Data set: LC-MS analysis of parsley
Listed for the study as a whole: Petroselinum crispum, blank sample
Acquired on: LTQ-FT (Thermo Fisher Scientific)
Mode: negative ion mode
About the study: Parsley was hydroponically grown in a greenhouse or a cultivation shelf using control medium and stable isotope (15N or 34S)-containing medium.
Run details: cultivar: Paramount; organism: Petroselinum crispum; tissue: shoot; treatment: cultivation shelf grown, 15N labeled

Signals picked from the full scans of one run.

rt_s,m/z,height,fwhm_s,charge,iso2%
2199,425.1664,7.3e4,17,1,-
2199,1071.3217,4.9e4,17,1,-
2199,773.1782,3.4e4,17,1,-
2199,527.2347,3.3e4,23,1,-
2199,1147.3761,2.8e4,15,1,21
2201,993.2525,8.0e4,11,1,16
2201,517.1564,4.1e4,46,1,-
2201,541.2139,2.1e4,21,-,-
2203,1233.3188,6.5e4,9,1,25
2203,433.1716,3.7e4,21,-,-
2203,543.1933,2.4e4,15,-,-
2205,431.1559,9.4e4,28,1,-
2205,785.2509,3.8e4,13,1,-
2205,707.1831,3.4e4,13,1,-
2205,857.1998,3.3e4,17,1,-
2205,731.2611,2.4e4,19,1,82
2207,893.3665,4.5e4,19,1,-
2207,354.0911,2.2e4,32,-,-
2207,485.2242,2.1e4,21,-,-
2208,771.1987,5.5e4,17,1,-
2208,1025.3151,3.0e4,15,1,26
2208,377.1817,2.7e4,31,1,-
2208,604.1965,2.4e4,23,-,-
2210,351.1659,4.4e4,17,1,-
2210,885.2668,3.5e4,19,1,-
2212,533.1512,3.9e4,31,-,-
2212,1125.3326,2.8e4,13,1,-
2212,1055.3636,2.6e4,13,1,-
2214,1187.3115,9.1e4,12,1,18
2214,603.1930,8.3e4,23,-,-
2214,379.1610,8.0e4,26,1,-
2214,947.2464,6.2e4,21,1,-
2214,399.0932,4.4e4,23,1,-
2214,727.1723,3.0e4,19,1,-
2214,579.2660,2.4e4,14,1,-
2214,609.2036,2.2e4,30,1,-
2216,497.2241,5.1e4,28,-,-
2218,457.1927,7.4e4,15,1,-
2218,411.1870,2.4e4,15,-,-
2218,593.1380,2.2e4,10,-,-
2222,815.2975,8.1e4,27,1,10
2222,471.1507,7.2e4,13,1,-
2222,405.0496,3.5e4,9,-,-
2222,1139.2914,3.4e4,13,1,17
2222,507.2003,2.9e4,40,1,-
2222,437.2028,2.2e4,22,-,-
2225,595.2244,2.5e4,41,1,-
2225,543.1570,2.3e4,19,-,-
2227,686.1652,3.9e4,16,1,-
2227,587.1253,2.4e4,12,-,-
2227,577.2140,2.1e4,16,-,-
2229,755.1828,5.7e4,14,1,-
2229,579.2294,3.5e4,20,1,-
2231,690.9307,2.2e4,29,-,-
2234,909.3616,5.0e4,19,1,-
2234,835.3247,3.6e4,17,1,-
2234,447.1410,3.3e4,23,-,-
2234,885.3601,3.3e4,17,1,-
2234,519.1718,2.9e4,17,-,-
2234,735.2706,2.2e4,17,-,-
2234,402.0864,2.2e4,24,-,-
2234,599.1979,2.1e4,17,-,-
2236,817.3135,1.1e5,19,1,8
2236,747.2353,8.8e4,21,1,11
2236,464.1411,7.2e4,17,1,-
2236,437.1220,5.6e4,19,-,-
2236,269.1030,3.8e4,17,-,-
2236,804.2393,3.7e4,15,1,-
2236,856.2104,3.2e4,15,1,-
2236,465.1382,2.7e4,17,-,-
2236,897.3604,2.3e4,15,1,-
2236,253.0928,2.2e4,29,-,-
2236,1125.8860,2.2e4,25,-,-
2236,447.1596,2.1e4,17,-,-
2238,531.1123,3.7e4,17,-,-
2238,1120.6290,3.6e4,50,-,-
2238,899.3771,3.5e4,21,-,-
2238,1127.6500,2.7e4,50,-,-
2238,907.3090,2.6e4,13,1,-
2238,907.3456,2.4e4,23,1,-
2238,614.1748,2.3e4,11,-,-
2238,690.9434,2.2e4,15,-,-
2238,518.4666,2.2e4,52,-,-
2238,731.2610,2.2e4,21,1,-
2240,967.4039,3.3e4,19,1,-
2240,725.2140,2.3e4,17,1,-
2240,552.7535,2.2e4,19,-,-
2240,614.1636,2.2e4,25,-,-
2240,653.2659,2.1e4,19,1,-
2242,737.2873,1.1e5,15,1,12
2242,519.2448,1.0e5,15,1,-
2242,427.1820,4.4e4,15,-,-
2242,387.1660,3.5e4,25,1,-
2244,789.3189,9.1e4,42,1,10
2244,845.3454,8.9e4,10,1,-
2244,757.2539,7.4e4,23,1,12
2244,861.3036,6.7e4,13,1,-
2244,433.2080,5.8e4,27,1,-
2244,687.1960,3.5e4,30,1,-
2244,661.2925,3.4e4,16,1,-
